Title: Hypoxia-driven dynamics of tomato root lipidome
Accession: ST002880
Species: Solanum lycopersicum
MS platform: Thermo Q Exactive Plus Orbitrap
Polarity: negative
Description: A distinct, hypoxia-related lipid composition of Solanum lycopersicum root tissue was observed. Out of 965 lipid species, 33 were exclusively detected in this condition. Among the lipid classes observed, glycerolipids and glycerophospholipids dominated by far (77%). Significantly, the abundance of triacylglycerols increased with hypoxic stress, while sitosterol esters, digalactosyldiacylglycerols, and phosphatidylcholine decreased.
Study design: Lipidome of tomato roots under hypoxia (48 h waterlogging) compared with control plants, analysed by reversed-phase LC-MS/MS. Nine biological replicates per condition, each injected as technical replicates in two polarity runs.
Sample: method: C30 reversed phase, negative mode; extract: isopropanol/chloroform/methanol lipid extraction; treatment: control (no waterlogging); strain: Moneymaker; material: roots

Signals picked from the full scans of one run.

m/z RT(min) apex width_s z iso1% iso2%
470.2241 3.20 8.5e4 16 - - -
558.1021 3.20 6.1e4 16 - - -
132.8733 3.20 5.9e4 21 - - -
369.2436 3.22 5.0e5 16 1 27 -
355.2281 3.22 4.2e5 24 - - -
144.9163 3.22 1.1e5 13 - - -
615.2514 3.22 6.9e4 16 - - -
483.2367 3.22 6.4e4 14 - - -
650.2516 3.22 5.5e4 14 - - -
115.9152 3.25 2.0e5 48 - - -
515.2106 3.25 1.0e5 22 - - -
112.9803 3.25 9.6e4 24 - - -
391.2704 3.25 9.3e4 10 - - -
269.2124 3.25 8.9e4 14 - - -
447.1324 3.25 6.3e4 19 - - -
163.0322 3.28 2.9e5 32 - - -
159.0392 3.28 9.4e4 49 - - -
100.9245 3.30 5.7e5 8 - - -
115.9605 3.30 2.1e5 24 - - -
572.3842 3.30 2.0e5 30 - - -
356.2314 3.30 1.2e5 24 - - -
116.9314 3.30 9.0e4 30 - - -
132.9274 3.30 7.0e4 34 - - -
345.2078 3.30 6.6e4 16 - - -
489.2779 3.30 5.6e4 13 - - -
493.2897 3.33 3.1e5 34 - - -
399.1270 3.33 2.2e5 16 1 25 -
115.8796 3.33 1.9e5 21 - - -
144.9283 3.33 1.3e5 148 - - -
439.2856 3.33 1.2e5 14 - - -
158.9813 3.33 1.2e5 26 - - -
158.9679 3.33 1.1e5 38 - - -
497.2888 3.33 9.8e4 16 - - -
473.2829 3.33 8.8e4 19 - - -
432.2969 3.33 6.5e4 10 - - -
444.1248 3.36 4.3e5 19 - - -
116.9238 3.36 1.3e5 46 - - -
112.9884 3.36 1.1e5 48 - - -
116.9316 3.36 1.0e5 14 - - -
428.1295 3.36 7.3e4 16 - - -
469.2209 3.38 2.3e5 21 - - -
299.2018 3.38 1.7e5 21 - - -
100.9245 3.41 6.0e5 6 - - -
821.4184 3.41 8.2e4 24 - - -
158.9690 3.41 7.9e4 14 - - -
358.1092 3.41 6.1e4 10 - - -
425.2582 3.44 4.1e5 8 1 18 -
115.9154 3.44 2.0e5 40 - - -
409.2267 3.44 1.5e5 13 - - -
488.1939 3.44 1.2e5 11 - - -
478.2940 3.44 7.7e4 24 - - -
550.2273 3.44 6.8e4 13 - - -
557.3589 3.46 3.3e5 22 - - -
484.3319 3.46 3.1e5 24 - - -
487.2425 3.46 2.0e5 18 1 33 -
494.2926 3.46 1.4e5 24 - - -
257.2123 3.46 1.3e5 24 - - -
634.2672 3.46 8.4e4 6 - - -
539.2952 3.46 7.1e4 21 - - -
559.1674 3.49 5.4e4 16 - - -
342.8550 3.52 3.9e5 19 - - -
368.2808 3.52 1.5e5 24 - - -
241.9134 3.52 1.0e5 40 - - -
545.2847 3.52 9.7e4 11 - - -
503.3382 3.52 6.6e4 16 - - -
111.0074 3.52 6.0e4 30 - - -
469.2839 3.54 2.4e5 13 1 28 -
524.2997 3.54 2.3e5 13 - - -
371.1722 3.54 9.6e4 19 - - -
219.1433 3.54 6.7e4 16 - - -
306.9065 3.54 6.1e4 13 - - -
219.0674 3.57 3.1e5 18 1 18 -
219.1925 3.57 9.6e4 11 - - -
143.9358 3.57 7.3e4 220 - - -
391.2063 3.57 6.8e4 16 - - -
253.1447 3.57 6.4e4 19 - - -
219.2078 3.57 6.2e4 13 - - -
219.0718 3.60 3.8e5 13 1 15 -
219.1608 3.60 2.0e5 16 - - -
340.8595 3.60 1.9e5 16 - - -
148.9379 3.60 1.6e5 81 - - -
343.8526 3.60 1.5e5 18 - - -
213.9182 3.60 1.4e5 48 - - -
341.8574 3.62 4.3e5 18 - - -
131.9144 3.62 3.9e5 174 - - -
134.0056 3.62 2.8e5 8 - - -
163.8964 3.62 1.7e5 16 - - -
277.8749 3.62 1.6e5 18 - - -
435.2422 3.62 1.5e5 10 - - -
504.1677 3.62 1.4e5 30 - - -
233.0468 3.62 1.4e5 21 - - -
513.3103 3.62 1.4e5 21 1 29 -
666.2295 3.62 1.2e5 21 - - -
261.9143 3.62 1.1e5 18 - - -
201.8490 3.62 1.1e5 21 - - -
307.9045 3.62 1.1e5 18 - - -
558.3623 3.62 9.4e4 21 - - -
371.8859 3.62 9.0e4 33 - - -
490.7862 3.62 8.5e4 18 - - -
260.9164 3.62 8.3e4 19 - - -
181.8887 3.62 8.2e4 11 - - -
570.2687 3.62 7.3e4 10 - - -
116.9690 3.62 7.3e4 13 - - -
112.9978 3.62 7.3e4 17 - - -
314.8607 3.62 7.3e4 19 - - -
219.2800 3.65 4.6e5 18 - - -
197.8073 3.65 4.3e5 6 - - -
195.8103 3.65 3.7e5 6 - - -
219.1662 3.65 3.3e5 19 1 26 -
293.8700 3.65 3.1e5 25 1 23 32
321.8143 3.65 2.8e5 6 - - -
257.9086 3.65 2.6e5 64 - - -
179.8914 3.65 2.3e5 14 - - -
319.8174 3.65 2.3e5 10 - - -
131.0602 3.65 2.3e5 29 - - -
207.8362 3.65 2.2e5 10 - - -
219.1894 3.65 2.2e5 17 - - -
199.8043 3.65 2.2e5 6 - - -
170.8324 3.65 1.9e5 10 - - -
205.8392 3.65 1.9e5 10 - - -
221.0814 3.65 1.7e5 11 - - -
132.8990 3.65 1.5e5 21 - - -
209.0385 3.65 1.3e5 30 - - -
144.9786 3.65 1.2e5 43 - - -
234.8199 3.65 1.2e5 11 - - -
279.0723 3.65 1.1e5 11 - - -
135.9013 3.65 1.1e5 10 - - -
153.8676 3.65 1.1e5 10 - - -
172.8293 3.65 1.1e5 8 - - -
168.8354 3.65 1.1e5 10 - - -
137.8907 3.65 1.1e5 21 - - -
183.8972 3.65 1.0e5 13 - - -
332.8267 3.65 9.1e4 14 - - -
329.8460 3.65 8.7e4 10 - - -
155.8646 3.65 8.4e4 11 - - -
165.8936 3.65 7.2e4 11 - - -
443.8233 3.65 6.8e4 13 - - -
215.8681 3.65 6.7e4 16 - - -
617.3784 3.65 6.5e4 45 - - -
128.0340 3.65 6.4e4 25 - - -
445.8200 3.65 6.2e4 10 - - -
279.8720 3.65 6.0e4 13 - - -
525.3030 3.65 5.8e4 21 - - -
289.8465 3.65 5.7e4 25 - - -
531.3054 3.68 1.1e5 38 - - -
193.9311 3.68 8.2e4 21 - - -
151.0042 3.68 6.2e4 48 - - -
557.3380 3.68 5.8e4 24 - - -
159.9821 3.70 5.7e4 10 - - -
244.8486 3.73 1.8e5 103 - - -
301.9041 3.73 1.6e5 118 - - -
112.9801 3.73 7.5e4 18 - - -
144.8670 3.76 1.1e5 45 - - -
101.9400 3.78 3.2e5 213 - - -
132.9151 3.78 5.7e4 35 - - -
100.9245 3.81 6.1e5 11 - - -
466.2941 3.86 4.8e5 32 1 26 -
115.9159 3.86 2.0e5 16 - - -
197.8559 3.86 1.6e5 113 - - -
113.0231 3.86 1.6e5 14 - - -
401.8810 3.89 9.7e4 86 1 34 -
112.9882 3.89 8.1e4 16 - - -
459.1935 3.89 6.9e4 13 - - -
537.3284 3.89 6.3e4 16 - - -
602.2195 3.89 5.9e4 21 - - -
103.9299 3.94 5.7e4 70 - - -
115.9605 3.97 1.8e5 25 - - -
116.9687 3.97 8.7e4 13 - - -
216.8534 3.99 5.5e5 491 - - -
215.8456 3.99 1.2e5 225 - - -
116.8870 3.99 8.5e4 33 - - -
214.8589 3.99 7.5e4 196 - - -
100.9245 4.02 6.0e5 10 - - -
116.9235 4.02 1.5e5 37 - - -
415.8814 4.02 9.9e4 41 - - -
112.9880 4.02 9.5e4 65 - - -
115.9154 4.05 2.1e5 11 - - -
299.7765 4.05 1.1e5 113 - - -
146.9302 4.07 1.5e5 244 - - -
144.9789 4.13 1.2e5 32 - - -
112.9800 4.13 9.3e4 38 - - -
193.9309 4.13 8.3e4 13 - - -
277.8993 4.15 5.4e4 29 - - -
835.4338 4.21 7.4e4 14 - - -
116.9312 4.23 8.9e4 41 - - -
134.9206 4.26 3.0e5 19 - - -
132.9274 4.26 6.6e4 138 - - -
373.1051 4.26 6.0e4 21 - - -
158.9087 4.29 8.4e4 38 - - -
379.1851 4.29 7.6e4 24 - - -
422.1405 4.31 1.6e5 21 1 23 -
377.1428 4.31 1.3e5 10 - - -
115.9326 4.31 6.5e4 14 - - -
116.9315 4.34 9.4e4 27 - - -
183.9335 4.34 5.8e4 19 - - -
271.2281 4.37 5.0e5 14 1 16 -
115.9151 4.37 2.0e5 21 - - -
453.2260 4.39 1.6e5 16 1 26 -
144.8657 4.42 1.1e5 16 - - -
132.8734 4.42 5.5e4 19 - - -
